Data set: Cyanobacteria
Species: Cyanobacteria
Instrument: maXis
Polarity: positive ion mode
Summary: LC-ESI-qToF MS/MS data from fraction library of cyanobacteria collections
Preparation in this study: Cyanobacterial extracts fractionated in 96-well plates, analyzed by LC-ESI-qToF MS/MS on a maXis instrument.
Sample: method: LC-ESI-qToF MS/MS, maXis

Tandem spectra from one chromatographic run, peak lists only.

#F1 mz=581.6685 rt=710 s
mz = [536.5718, 537.5760, 538.5806, 158.9648, 379.9067, 226.9511, 492.5384, 283.3181, 284.2922, 362.9174, 282.3146, 226.2635, 579.3447, 294.9422, 107.9676, 422.2051, 541.4394, 243.9379, 489.8271, 430.9231, 511.2434, 135.0761];
intensity = [100, 48, 25, 17, 15, 15, 15, 14, 14, 13, 12, 12, 11, 11, 11, 11, 11, 10, 10, 9, 9, 9];

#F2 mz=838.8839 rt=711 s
mz = [226.9498, 702.8661, 158.9624, 430.9089, 566.8887, 498.8957, 634.8734, 362.9225, 771.4962, 265.9583, 227.9548, 568.8951, 494.6038, 812.5629, 703.8577, 129.9867, 405.1314, 566.9597, 319.2377, 324.1664, 636.8750, 671.2581];
intensity = [100, 38, 35, 31, 22, 18, 17, 17, 13, 9, 9, 8, 8, 8, 7, 7, 7, 6, 6, 6, 6, 6];

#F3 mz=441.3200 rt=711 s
mz = [439.5047, 438.4957, 438.2442, 275.1109, 373.1011, 439.2311, 229.1129, 438.8932, 246.1027, 197.2076, 389.1673, 230.0898, 311.9172, 140.0752, 371.1588, 199.0885, 439.3372];
intensity = [100, 86, 82, 69, 57, 44, 42, 39, 37, 36, 34, 33, 32, 31, 30, 28, 25];

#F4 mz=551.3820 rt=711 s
mz = [481.2608, 254.2863, 212.2115, 509.5352, 243.1244, 282.2903, 548.3571, 144.9877, 226.9464, 511.3199, 470.1797, 495.7550, 549.5715, 362.9208, 503.3110, 482.2760, 283.2597, 284.2955, 122.0947, 349.1868, 549.1378, 508.5924];
intensity = [100, 38, 36, 33, 32, 32, 32, 31, 31, 31, 31, 31, 30, 30, 30, 29, 28, 27, 26, 26, 26, 26];

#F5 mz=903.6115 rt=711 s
mz = [226.9503, 634.8692, 158.9634, 430.9085, 362.9271, 270.9732, 498.8942, 702.8549, 328.1878, 225.0499, 728.3273, 901.5527, 634.9632, 836.8943, 245.0643, 266.9737, 455.3100, 770.8622, 129.9840, 345.9038, 265.9571, 370.3963];
intensity = [100, 20, 16, 14, 12, 9, 9, 8, 7, 7, 6, 6, 6, 6, 6, 6, 6, 6, 6, 6, 5, 5];

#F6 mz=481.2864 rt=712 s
mz = [441.2983, 256.2715, 271.1523, 391.1847, 166.0872, 259.1167, 387.2434, 395.1263, 377.1990, 479.2334, 413.2764, 221.9716, 240.2636, 414.2314, 443.3081, 478.5327, 439.4741, 459.1407, 294.1742, 437.3201, 276.7677, 433.3469];
intensity = [100, 44, 44, 40, 39, 38, 36, 35, 34, 33, 32, 31, 31, 30, 30, 30, 29, 29, 28, 28, 27, 27];

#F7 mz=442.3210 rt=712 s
mz = [439.2420, 275.1078, 386.2690, 420.2135, 243.1313, 376.2567, 380.4251, 418.6975, 439.3387, 333.1895, 428.2628, 257.1343, 382.0997, 439.2781, 372.1611, 217.1040, 375.1690, 440.2893];
intensity = [100, 51, 48, 42, 40, 40, 40, 40, 36, 34, 34, 33, 33, 33, 32, 32, 32, 30];

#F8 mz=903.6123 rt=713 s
mz = [226.9497, 634.8762, 498.8988, 770.8499, 430.9113, 265.9625, 702.8586, 362.9261, 901.6186, 481.5623, 294.9372, 566.8805, 460.8819, 158.9655, 317.2154, 447.9071, 703.8628, 385.2411, 385.0420, 536.8643, 748.1656, 221.0861];
intensity = [100, 28, 20, 17, 15, 13, 12, 11, 11, 10, 10, 9, 9, 8, 8, 8, 8, 7, 7, 7, 7, 7];

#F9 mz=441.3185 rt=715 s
mz = [438.2405, 438.5030, 438.4608, 142.0578, 414.8326, 171.0596, 287.1035, 424.4523, 439.4676, 439.2836, 173.0773, 286.3118, 301.1660, 412.2469, 231.0775, 151.9701, 284.2902, 349.7331, 193.1487, 399.2886, 439.1844, 439.2289];
intensity = [100, 46, 34, 20, 20, 20, 19, 19, 19, 18, 18, 18, 17, 17, 16, 15, 15, 15, 14, 14, 14, 14];

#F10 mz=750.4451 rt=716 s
mz = [709.3740, 711.3751, 710.3784, 747.8383, 712.3759, 226.9492, 683.4356, 746.8388, 695.3464, 693.3442, 747.4115, 265.9567, 623.3433, 561.3464, 254.7679, 430.9015, 244.9518, 449.0092, 567.8734, 253.0652, 301.1695, 148.0779];
intensity = [100, 57, 29, 16, 16, 15, 12, 11, 11, 8, 7, 7, 6, 6, 6, 6, 6, 6, 6, 5, 5, 5];

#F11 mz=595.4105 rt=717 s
mz = [158.9623, 558.5577, 525.2850, 226.9498, 362.9210, 593.3840, 271.0820, 493.5563, 331.1772, 127.0333, 514.2159, 232.0886, 175.0828, 466.1830, 536.6095, 547.2821, 546.8446, 550.5875, 199.0893, 254.2802, 256.9574, 528.3857];
intensity = [100, 82, 73, 67, 49, 46, 37, 37, 36, 35, 34, 33, 33, 32, 32, 32, 30, 30, 30, 30, 30, 30];

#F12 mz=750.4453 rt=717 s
mz = [709.3749, 711.3766, 710.3759, 712.3735, 713.3806, 226.9476, 683.4247, 747.8486, 746.8368, 498.8954, 653.3151, 748.8653, 709.0049, 747.6554, 373.9615, 362.9224, 747.5253, 581.2587, 614.8941, 693.3486, 495.0052, 613.3255];
intensity = [100, 63, 54, 21, 13, 10, 9, 8, 8, 7, 6, 6, 6, 5, 5, 5, 5, 5, 5, 5, 4, 4];

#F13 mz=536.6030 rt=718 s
mz = [265.9621, 284.2957, 226.9501, 401.9410, 129.9853, 256.2541, 489.8132, 469.9316, 469.3242, 177.1115, 362.9290, 336.9407, 328.9638, 403.6715, 144.1363, 337.2329, 436.9452, 463.2039, 285.2946, 286.3093, 494.5275, 280.2076];
intensity = [100, 59, 55, 46, 43, 30, 29, 27, 26, 25, 25, 24, 22, 22, 22, 22, 22, 22, 20, 20, 20, 19];

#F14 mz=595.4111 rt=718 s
mz = [525.2856, 226.9474, 526.2906, 592.6492, 340.3278, 558.5449, 593.3159, 482.5098, 430.8995, 252.8729, 158.9610, 189.0781, 265.9640, 268.2934, 394.9359, 460.8911, 259.1193, 450.2468, 287.1550, 294.9471, 296.3347, 313.3180];
intensity = [100, 96, 77, 72, 50, 50, 50, 47, 46, 45, 43, 43, 41, 41, 41, 41, 40, 40, 39, 39, 39, 39];

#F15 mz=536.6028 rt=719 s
mz = [265.9626, 226.9523, 284.2969, 534.5686, 533.5810, 266.9669, 285.3018, 197.9767, 228.9516, 489.7979, 129.9868, 379.7131, 534.3340, 534.6089, 228.2360, 430.9142, 471.8344, 181.0589, 434.0451, 456.2098, 533.3431, 173.0395];
intensity = [100, 75, 57, 32, 30, 30, 28, 22, 21, 18, 18, 17, 17, 17, 14, 14, 14, 13, 13, 13, 13, 13];

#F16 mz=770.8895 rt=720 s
mz = [226.9507, 362.9228, 498.9021, 430.9162, 566.8882, 158.9647, 702.8638, 634.8768, 296.9178, 704.8694, 252.8870, 703.4490, 270.9832, 508.9373, 669.4033, 294.9479, 333.9542, 693.8819, 90.9734, 364.9278, 409.9388, 141.0860];
intensity = [100, 45, 36, 26, 23, 20, 14, 14, 10, 9, 9, 9, 9, 9, 9, 8, 8, 8, 7, 7, 7, 7];

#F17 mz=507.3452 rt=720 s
mz = [437.2356, 438.2415, 158.9651, 505.5162, 505.3266, 504.5141, 465.5392, 450.4164, 505.2394, 155.0680, 171.0637, 497.3284, 284.3312, 256.3026, 442.2880, 127.0345, 133.0290, 322.3086, 230.9284, 373.7153, 347.1955, 107.9656];
intensity = [100, 48, 40, 39, 35, 32, 30, 27, 26, 26, 25, 25, 25, 24, 24, 23, 23, 23, 22, 22, 22, 21];

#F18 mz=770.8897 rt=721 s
mz = [226.9515, 158.9629, 634.8830, 566.8901, 430.9125, 362.9244, 498.9012, 401.9422, 567.8794, 636.8773, 702.8649, 632.8367, 228.9570, 663.7168, 703.4532, 681.8531, 413.2534, 766.5195, 494.5592, 284.1872, 447.2906, 293.8925];
intensity = [100, 66, 29, 28, 27, 21, 20, 12, 11, 10, 10, 9, 9, 9, 9, 9, 9, 9, 8, 8, 8, 8];

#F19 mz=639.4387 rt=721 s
mz = [569.3161, 228.9565, 284.2643, 226.9550, 158.9657, 637.3636, 215.0577, 439.1595, 603.3422, 222.9760, 420.8768, 422.8795, 283.2640, 298.1652, 439.2179, 108.0858, 231.0918, 171.0639, 287.1703, 362.9294, 506.5569, 183.0996];
intensity = [100, 58, 50, 40, 38, 36, 34, 34, 34, 32, 32, 32, 32, 32, 32, 31, 30, 29, 29, 29, 29, 28];

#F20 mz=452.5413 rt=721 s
mz = [230.9497, 320.8815, 395.2233, 448.9671, 332.9951, 226.9462, 393.8834, 201.0645, 413.2494, 200.2330, 338.0981, 432.2067, 220.1740, 269.8643, 147.1075, 228.2676, 450.2064];
intensity = [100, 96, 93, 89, 88, 82, 82, 80, 79, 71, 71, 71, 70, 70, 68, 57, 50];

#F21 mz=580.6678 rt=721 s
mz = [536.5776, 537.5780, 254.2812, 447.9124, 492.5544, 226.9503, 282.3109, 243.9462, 108.0815, 315.1613, 243.0643, 403.9381, 373.9887, 158.9577, 447.0971, 294.9407, 541.4312, 510.5569, 577.3706, 442.3176, 242.9341, 268.3106];
intensity = [100, 54, 18, 16, 14, 14, 13, 12, 12, 11, 11, 11, 11, 10, 10, 9, 9, 9, 9, 9, 9, 9];

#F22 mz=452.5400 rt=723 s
mz = [256.2969, 391.2062, 393.2158, 419.2492, 317.9118, 318.8705, 251.1307, 268.9300, 300.3163];
intensity = [100, 92, 82, 82, 80, 78, 76, 70, 70];

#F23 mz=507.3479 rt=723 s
mz = [437.2376, 371.1682, 504.5196, 304.9736, 505.7864, 505.2880, 226.9507, 265.9531, 259.1175, 441.2932, 285.3454, 411.7254, 421.2173, 107.9697, 362.9235, 504.8158, 284.3345, 207.0647, 381.1864, 256.2974, 350.3393, 165.0177];
intensity = [100, 72, 69, 51, 43, 43, 40, 40, 38, 38, 37, 37, 36, 35, 35, 35, 33, 32, 31, 30, 30, 30];

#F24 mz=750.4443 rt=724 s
mz = [709.3806, 711.3802, 710.3839, 712.3810];
intensity = [100, 49, 40, 16];

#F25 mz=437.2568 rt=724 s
mz = [300.9543, 367.2194, 421.3661, 133.0885, 434.2764, 435.2243, 434.1898, 329.1640, 435.2934, 302.6828, 435.3395, 243.9333, 315.1568, 371.1651, 132.9875, 252.8678, 184.8942, 286.1794, 388.8480];
intensity = [100, 98, 98, 93, 91, 91, 87, 83, 83, 76, 76, 72, 72, 72, 70, 67, 65, 65, 65];

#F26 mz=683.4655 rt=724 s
mz = [158.9575, 613.3395, 226.9524, 341.0199, 430.0906, 284.9957, 359.0313, 265.9581, 148.9545, 132.9944, 681.4205, 295.1021, 222.0851, 241.0856, 614.3370, 681.7740, 337.1323, 341.3617, 434.2188, 96.8580, 271.1730, 308.2227];
intensity = [100, 98, 93, 89, 78, 68, 68, 67, 66, 62, 62, 60, 59, 59, 58, 58, 57, 57, 57, 56, 56, 56];

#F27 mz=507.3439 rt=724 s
mz = [505.5113, 441.3057, 505.3055, 504.5114, 442.3090, 504.8154, 276.1666, 177.1309, 496.8089, 343.2356, 474.2972, 267.1706, 171.0610, 254.2810, 292.9854, 474.4858, 505.3423, 459.2149, 303.2681, 135.0053, 265.9625, 258.3204];
intensity = [100, 80, 64, 54, 49, 46, 39, 39, 37, 35, 35, 34, 34, 34, 34, 33, 33, 30, 30, 29, 29, 28];

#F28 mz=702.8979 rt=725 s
mz = [430.9116, 226.9504, 362.9243, 566.8835, 345.1597, 158.9630, 498.9012, 147.1195, 401.2213, 289.0974, 701.3943, 346.1634, 699.3848, 290.0972, 361.1444, 563.8425, 567.8801, 292.0162, 634.8616, 173.0785, 228.9606, 271.0876];
intensity = [100, 79, 32, 28, 28, 25, 22, 20, 19, 18, 14, 13, 11, 10, 9, 9, 9, 9, 8, 8, 8, 8];

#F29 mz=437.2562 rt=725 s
mz = [434.2944, 252.8740, 435.2239, 371.1590, 286.3172, 325.1866, 129.9939, 304.9821, 296.1613, 185.8884, 395.3648, 435.1948, 407.2352, 243.1258, 303.1154, 123.1354, 435.3470, 435.2738, 435.6644, 320.8704];
intensity = [100, 94, 80, 65, 64, 63, 62, 59, 56, 54, 54, 54, 53, 51, 48, 47, 47, 46, 41, 37];

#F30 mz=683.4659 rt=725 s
mz = [613.3411, 681.4930, 221.0808, 681.3629, 392.9510, 320.8736, 379.9148, 158.9659, 163.1288, 265.9607, 243.9408, 271.0783, 232.9280, 244.9193, 187.0541, 228.9576, 267.0045, 509.3001, 240.1070, 597.3417, 680.4908, 129.9893];
intensity = [100, 95, 81, 73, 69, 68, 59, 58, 58, 58, 55, 55, 54, 54, 53, 53, 53, 53, 52, 52, 52, 51];
